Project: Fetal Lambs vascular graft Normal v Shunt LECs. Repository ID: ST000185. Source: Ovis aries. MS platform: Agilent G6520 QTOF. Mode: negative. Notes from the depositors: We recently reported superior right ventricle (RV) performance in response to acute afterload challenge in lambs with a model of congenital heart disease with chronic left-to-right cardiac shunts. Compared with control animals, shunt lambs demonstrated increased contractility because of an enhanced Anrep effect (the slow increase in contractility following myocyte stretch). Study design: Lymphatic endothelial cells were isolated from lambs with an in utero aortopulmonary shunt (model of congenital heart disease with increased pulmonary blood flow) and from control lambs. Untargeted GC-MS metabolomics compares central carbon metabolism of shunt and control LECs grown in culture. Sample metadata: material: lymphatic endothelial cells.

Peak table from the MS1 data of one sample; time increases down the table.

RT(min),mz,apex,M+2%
16.20,300.991,1.1e3,-
16.20,683.032,1.0e3,-
16.20,788.158,9.8e2,-
16.22,511.022,1.8e3,-
16.22,103.004,1.6e3,-
16.22,393.072,1.1e3,-
16.22,408.012,9.5e2,-
16.24,454.987,1.3e3,-
16.24,1072.177,1.1e3,-
16.24,475.022,1.1e3,-
16.25,713.048,1.8e3,-
16.25,454.981,1.4e3,-
16.27,208.018,1.4e3,-
16.27,290.955,1.2e3,-
16.27,743.059,1.1e3,-
16.27,456.097,1.0e3,-
16.27,1050.189,9.6e2,-
16.29,264.037,2.3e3,-
16.29,483.027,2.2e3,-
16.30,1096.169,2.3e3,26
16.30,715.120,1.2e3,-
16.30,696.109,1.2e3,-
16.30,527.052,1.0e3,-
16.32,904.097,1.7e3,-
16.32,300.985,1.5e3,-
16.32,256.896,9.7e2,-
16.34,801.063,1.7e3,-
16.34,547.051,1.6e3,-
16.34,543.008,1.4e3,-
16.34,531.087,1.4e3,-
16.34,254.898,1.0e3,-
16.34,412.835,9.3e2,-
16.34,524.066,9.2e2,-
16.35,639.008,1.9e3,-
16.35,557.057,1.5e3,-
16.35,691.975,1.1e3,-
16.35,554.076,1.1e3,-
16.37,573.014,1.6e3,-
16.37,416.955,1.5e3,-
16.37,281.006,1.3e3,-
16.37,556.072,1.2e3,-
16.37,837.090,1.2e3,-
16.37,609.024,1.1e3,-
16.37,745.132,9.7e2,-
16.39,446.965,1.7e3,-
16.39,267.038,1.4e3,-
16.39,271.022,1.3e3,-
16.39,410.850,1.2e3,-
16.39,891.093,9.1e2,-
16.39,414.814,8.8e2,-
16.40,367.009,2.2e3,-
16.40,194.925,1.9e3,-
16.40,587.043,1.4e3,-
16.40,577.062,1.3e3,-
16.40,464.977,1.0e3,-
16.40,291.198,9.9e2,-
16.40,603.027,9.5e2,-
16.40,297.020,9.1e2,-
16.42,680.108,2.3e3,-
16.42,699.020,1.8e3,-
16.42,506.943,1.0e3,-
16.42,138.020,8.7e2,-
16.44,174.940,1.9e3,-
16.44,310.998,1.2e3,-
16.44,201.024,1.2e3,-
16.44,374.995,1.1e3,-
16.45,956.973,1.3e3,-
16.45,203.014,1.3e3,-
16.45,227.200,1.1e3,-
16.47,161.006,2.2e3,-
16.47,163.024,1.2e3,-
16.47,408.860,1.1e3,-
16.49,434.868,9.2e2,-
16.49,720.104,8.9e2,-
16.49,209.005,8.7e2,-
16.50,466.004,1.5e3,-
16.50,628.064,1.5e3,-
16.50,612.101,1.1e3,-
16.50,276.948,9.1e2,-
16.52,658.077,2.1e3,-
16.52,412.830,1.0e3,-
16.52,325.184,9.7e2,-
16.54,199.170,1.3e3,-
16.54,192.882,1.0e3,-
16.54,540.047,9.5e2,-
16.59,171.138,1.8e3,-
16.59,518.068,1.7e3,-
16.60,349.065,1.6e3,-
16.60,780.027,1.4e3,-
16.64,513.079,1.3e3,-
16.64,412.828,1.1e3,-
16.65,576.073,2.3e3,-
16.65,390.018,2.2e3,-
16.65,731.071,2.1e3,16
16.65,1084.142,1.8e3,-
16.67,450.032,1.8e3,-
16.67,406.017,1.5e3,-
16.67,150.980,1.3e3,-
16.69,436.855,1.0e3,-
16.69,1031.012,9.3e2,-
16.70,187.000,2.4e3,-
16.70,691.974,1.1e3,-
16.70,194.881,1.0e3,-
16.72,502.005,1.8e3,-
16.72,425.033,1.1e3,-
16.79,605.998,1.9e3,-
16.79,136.871,1.1e3,-
16.80,282.251,1.7e3,-
16.82,252.901,1.1e3,-
16.82,201.026,1.1e3,-
16.82,167.022,1.1e3,-
16.82,256.897,9.3e2,-
16.85,424.839,1.1e3,-
16.85,422.847,1.0e3,-
16.85,196.877,1.0e3,-
16.85,412.835,9.6e2,-
16.89,116.962,1.4e3,-
16.89,133.012,1.1e3,-
16.90,209.006,9.2e2,-
16.92,265.038,1.1e3,-
16.92,408.862,1.1e3,-
16.92,502.005,9.5e2,-
16.94,196.873,9.2e2,-
16.94,191.004,8.8e2,-
16.95,410.851,1.3e3,-
16.95,444.029,1.2e3,-
16.95,194.938,1.1e3,-
16.95,440.854,9.1e2,-
16.97,78.960,1.9e3,-
16.97,254.901,1.8e3,-
16.99,216.926,1.6e3,-
16.99,294.884,1.4e3,-
16.99,438.854,1.2e3,-
17.00,256.896,1.5e3,-
17.00,201.023,1.1e3,-
17.00,276.946,9.5e2,-
17.02,176.936,1.2e3,-
17.02,300.990,1.2e3,-
17.02,408.866,1.1e3,-
17.04,265.148,1.2e3,-
17.05,118.951,1.3e3,-
17.05,176.988,9.9e2,-
17.12,256.236,1.5e3,-
17.12,278.942,1.1e3,-
17.14,422.843,1.1e3,-
17.17,282.254,1.1e3,-
17.17,396.850,8.9e2,-
17.20,311.166,1.0e3,-
17.20,156.948,9.1e2,-
17.22,232.926,1.5e3,-
17.22,347.059,9.7e2,-
17.24,908.051,1.5e3,-
17.24,258.916,1.3e3,-
17.24,116.963,1.3e3,-
17.24,436.858,9.6e2,-
17.27,173.958,9.7e2,-
17.29,292.889,1.3e3,-
17.29,412.833,9.4e2,-
17.30,201.026,1.3e3,-
17.32,232.924,1.5e3,-
17.32,258.919,1.4e3,-
17.32,424.837,1.0e3,-
17.32,201.024,1.0e3,-
17.34,194.932,1.8e3,-
17.34,254.900,1.4e3,-
17.34,115.076,1.0e3,-
17.35,122.968,2.2e3,-
17.35,188.939,1.2e3,-
17.35,222.025,1.0e3,-
17.35,336.896,1.0e3,-
17.35,300.987,9.4e2,-
17.35,265.038,9.2e2,-
17.39,272.882,1.6e3,-
17.39,116.960,1.2e3,-
17.39,436.857,8.9e2,-
17.40,784.151,1.2e3,-
17.40,350.854,9.1e2,-
17.44,176.045,1.2e3,-
17.44,595.983,1.1e3,-
17.44,284.267,8.8e2,-
17.45,462.005,1.3e3,-
17.45,325.182,9.9e2,-
17.49,192.882,1.2e3,-
17.52,558.062,2.0e3,-
17.52,422.011,2.0e3,-
17.52,462.002,1.3e3,-
17.52,460.022,1.2e3,-
17.52,825.063,9.3e2,-
17.54,785.076,2.3e3,-
17.54,1132.129,1.8e3,-
17.54,482.005,1.5e3,-
17.54,368.057,1.0e3,-
17.54,250.018,9.1e2,-
17.55,211.001,2.1e3,-
17.55,422.008,2.0e3,-
17.55,466.022,1.9e3,-
17.55,282.084,1.8e3,-
17.55,319.042,1.6e3,-
17.55,171.137,1.4e3,-
17.55,442.023,1.0e3,-
